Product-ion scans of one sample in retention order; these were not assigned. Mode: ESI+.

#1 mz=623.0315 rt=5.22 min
289.932   750, 290.916   503, 329.950   517, 331.945   1411, 351.952   996, 353.947   511, 393.964   2608, 395.961   522, 413.971   1802, 415.967   1515, 455.983   2287, 457.979   619, 475.989   2363, 477.986   3916, 540.004   10000, 541.006   1048, 558.015   3514, 623.032   8299

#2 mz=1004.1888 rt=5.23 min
120.057   1256, 129.084   763, 212.088   1796, 247.090   1074, 261.145   1074, 327.121   2032, 344.085   898, 344.150   10000, 345.149   3186, 358.201   2140, 362.095   1270, 509.169   3113, 530.215   695, 608.236   966, 609.237   831, 627.240   811, 1001.509   655, 1004.202   2842

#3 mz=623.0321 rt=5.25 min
287.936   549, 289.933   804, 290.916   515, 331.945   1384, 351.951   1018, 353.948   509, 373.956   514, 393.964   2487, 413.971   1787, 415.967   1533, 455.983   2098, 457.978   802, 475.990   2559, 477.986   3986, 540.004   10000, 541.006   945, 558.015   3355, 623.031   8754

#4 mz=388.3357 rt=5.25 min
70.036   485, 84.054   308, 88.049   691, 114.067   934, 132.079   7598, 133.082   611, 150.092   977, 283.251   10000, 284.255   1918, 285.259   322, 388.336   1215

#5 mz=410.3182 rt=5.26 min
70.037   506, 86.069   613, 114.068   1180, 132.079   9585, 133.083   1073, 173.076   529, 295.252   973, 337.200   575, 408.213   636, 410.318   10000

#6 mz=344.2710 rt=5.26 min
74.032   3750, 81.043   712, 83.058   750, 84.017   789, 85.075   763, 88.048   699, 95.061   1520, 102.030   8701, 103.031   553, 106.061   483, 110.047   496, 120.043   10000, 121.045   814, 123.093   598, 283.257   750, 326.264   789

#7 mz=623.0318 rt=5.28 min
269.926   532, 287.937   434, 289.933   777, 291.928   457, 331.945   1273, 351.953   936, 353.949   497, 393.964   2433, 413.971   1492, 415.967   1352, 455.983   1929, 457.979   662, 475.989   2313, 477.985   3676, 540.004   10000, 541.007   903, 558.015   3166, 623.032   7859

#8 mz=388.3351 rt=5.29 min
70.035   335, 88.049   361, 114.067   1060, 132.080   8936, 133.082   511, 150.093   427, 223.049   770, 225.028   1525, 283.252   10000, 284.255   2461, 299.050   651, 344.210   424, 388.336   815

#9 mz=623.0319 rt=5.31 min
269.925   445, 289.933   691, 290.917   452, 329.950   475, 331.945   1214, 351.953   924, 353.948   448, 393.964   2232, 413.971   1448, 415.967   1331, 455.984   1987, 457.979   602, 475.991   2137, 477.986   4111, 540.004   10000, 541.007   931, 558.016   3230, 623.032   9007

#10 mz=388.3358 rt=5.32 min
132.079   6489, 133.083   590, 148.995   561, 150.094   573, 207.016   1735, 208.013   807, 223.052   2118, 224.046   676, 225.028   10000, 226.027   807, 227.015   578, 281.040   864, 283.018   492, 283.252   8364, 284.257   2107, 299.051   2695, 300.056   710, 388.336   1025

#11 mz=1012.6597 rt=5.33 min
86.069   615, 199.164   1066, 227.161   2389, 245.173   794, 326.234   903, 328.203   6914, 329.200   851, 441.290   10000, 442.291   2534, 459.276   1155, 536.363   743, 554.376   7534, 555.380   2428, 572.363   826, 653.448   3123, 654.452   1511, 685.451   5913, 686.456   2465

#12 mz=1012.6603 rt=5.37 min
227.161   1301, 245.171   806, 326.236   771, 328.203   5532, 329.204   1255, 344.146   842, 441.288   10000, 442.289   1641, 443.299   775, 459.273   1602, 554.376   6006, 555.384   2637, 572.379   845, 653.450   2783, 654.451   789, 685.455   5000, 686.453   1680, 687.462   771

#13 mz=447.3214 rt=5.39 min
93.044   3701, 105.046   5811, 119.063   3738, 131.064   4250, 133.079   6147, 143.063   3943, 145.080   10000, 147.097   5029, 159.097   6318, 161.112   4250, 171.098   4958, 173.114   4263, 183.099   3870, 185.115   5513, 197.116   5513, 199.131   3853, 211.132   3950, 447.320   6274

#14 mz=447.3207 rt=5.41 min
105.046   4045, 107.061   3110, 119.061   3457, 131.063   4028, 133.079   4951, 143.064   3401, 145.080   10000, 147.096   4570, 159.097   5815, 161.112   2947, 171.098   3916, 173.113   3350, 183.101   2959, 185.114   5059, 197.116   3411, 199.132   3396, 225.150   2935, 447.321   4907

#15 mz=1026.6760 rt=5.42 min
227.160   2419, 326.235   1091, 328.178   1105, 342.219   5894, 343.221   1047, 441.266   5137, 442.268   959, 455.307   10000, 456.311   2307, 459.276   1023, 554.352   908, 568.394   7554, 569.397   2815, 572.364   1117, 667.461   4324, 668.465   1898, 685.451   7183, 686.453   2996

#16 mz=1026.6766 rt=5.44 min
86.069   887, 227.161   2378, 328.178   1335, 342.219   6899, 343.222   1323, 441.266   5044, 442.269   947, 455.307   10000, 456.310   2495, 459.277   1125, 554.352   1083, 568.394   7168, 569.397   2272, 572.364   1044, 667.464   3779, 668.469   1722, 685.450   6826, 686.453   2715

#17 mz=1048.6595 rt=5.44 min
86.069   55, 227.161   79, 342.217   105, 441.263   125, 455.309   146, 456.309   58, 568.389   110, 667.466   78, 685.444   125, 686.458   110, 707.435   496, 708.435   143, 804.476   387, 805.479   159, 935.574   180, 936.578   73, 1046.636   87, 1048.658   10000

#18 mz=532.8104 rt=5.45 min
86.069   3015, 263.125   2058, 361.170   1689, 362.194   5435, 362.695   3618, 365.713   2279, 374.722   6675, 375.225   4724, 401.710   1809, 410.716   8467, 411.220   3855, 419.722   1964, 467.262   2131, 467.764   1676, 476.264   10000, 476.767   7271, 477.266   2078, 532.810   8364

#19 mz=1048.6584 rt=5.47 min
342.218   94, 441.270   89, 442.266   53, 455.310   112, 456.310   83, 568.398   90, 569.395   98, 594.351   65, 685.454   109, 686.453   82, 707.434   491, 708.441   170, 709.433   77, 804.477   494, 805.478   220, 935.575   209, 1046.654   103, 1048.657   10000

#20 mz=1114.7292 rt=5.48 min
227.162   1997, 328.177   1406, 356.235   5718, 357.240   1038, 441.266   5933, 442.269   1493, 469.323   10000, 470.326   2568, 533.318   1628, 554.351   1138, 582.411   8560, 583.414   2583, 681.481   4771, 682.481   1763, 741.478   1025, 759.489   6748, 760.490   2791, 1096.718   1027

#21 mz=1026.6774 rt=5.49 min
86.070   1530, 227.161   2581, 328.177   1764, 342.219   7817, 343.223   1124, 441.265   5508, 442.268   1379, 455.307   10000, 456.311   2839, 459.276   1210, 554.351   1105, 568.394   7197, 569.399   2252, 572.363   1046, 667.462   3423, 668.465   1577, 685.452   6812, 686.454   2205

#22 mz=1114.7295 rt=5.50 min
227.160   2698, 326.235   1021, 328.175   1550, 356.236   6860, 416.235   1022, 441.266   6216, 442.269   2054, 469.322   10000, 470.327   3738, 533.315   1486, 582.410   8389, 583.414   2803, 646.404   1232, 681.479   4390, 682.484   1910, 741.478   1083, 759.489   6733, 760.490   2432

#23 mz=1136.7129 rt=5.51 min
469.330   92, 781.468   404, 782.472   211, 818.493   285, 819.493   161, 1136.711   10000

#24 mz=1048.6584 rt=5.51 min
227.163   154, 281.037   159, 707.433   740, 708.440   323, 804.479   227, 805.466   318, 1046.644   283, 1048.657   10000

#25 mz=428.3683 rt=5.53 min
97.075   370, 309.268   10000, 310.273   2825, 428.369   681

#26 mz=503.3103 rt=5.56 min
129.080   242, 165.033   323, 243.115   198, 311.284   1740, 312.288   314, 389.237   1431, 390.240   682, 391.246   239, 441.307   305, 442.311   320, 459.313   608, 460.318   443, 485.301   284, 501.312   362, 503.309   10000

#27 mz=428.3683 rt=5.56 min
95.058   490, 97.078   431, 99.020   627, 109.079   321, 121.075   309, 129.080   329, 135.096   302, 149.112   364, 309.269   10000, 310.271   2350, 311.278   752, 428.369   732

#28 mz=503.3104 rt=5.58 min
70.034   248, 120.057   391, 183.130   351, 311.285   1613, 312.293   457, 389.237   1252, 390.243   490, 441.304   345, 459.319   828, 460.323   338, 485.297   424, 486.312   295, 501.327   437, 503.310   10000

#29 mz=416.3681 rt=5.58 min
283.252   4021, 284.255   757, 297.268   10000, 298.271   2766, 299.272   316, 416.366   692

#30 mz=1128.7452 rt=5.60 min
227.161   2018, 328.177   1705, 370.252   5957, 371.254   1263, 416.234   1016, 441.266   6172, 442.269   1134, 483.340   10000, 484.343   2434, 533.316   1442, 554.354   994, 596.427   8042, 597.430   2832, 695.498   4309, 696.500   1864, 741.482   938, 759.489   7344, 760.491   2996

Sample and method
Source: Staphylococcus sp.
MS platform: impact HD
Preparation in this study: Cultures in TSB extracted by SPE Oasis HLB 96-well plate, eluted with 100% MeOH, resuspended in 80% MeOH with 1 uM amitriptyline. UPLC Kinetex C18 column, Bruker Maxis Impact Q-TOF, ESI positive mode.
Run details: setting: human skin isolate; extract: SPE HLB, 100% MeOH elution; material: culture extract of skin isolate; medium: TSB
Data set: Human Skin Microbiome Isolates
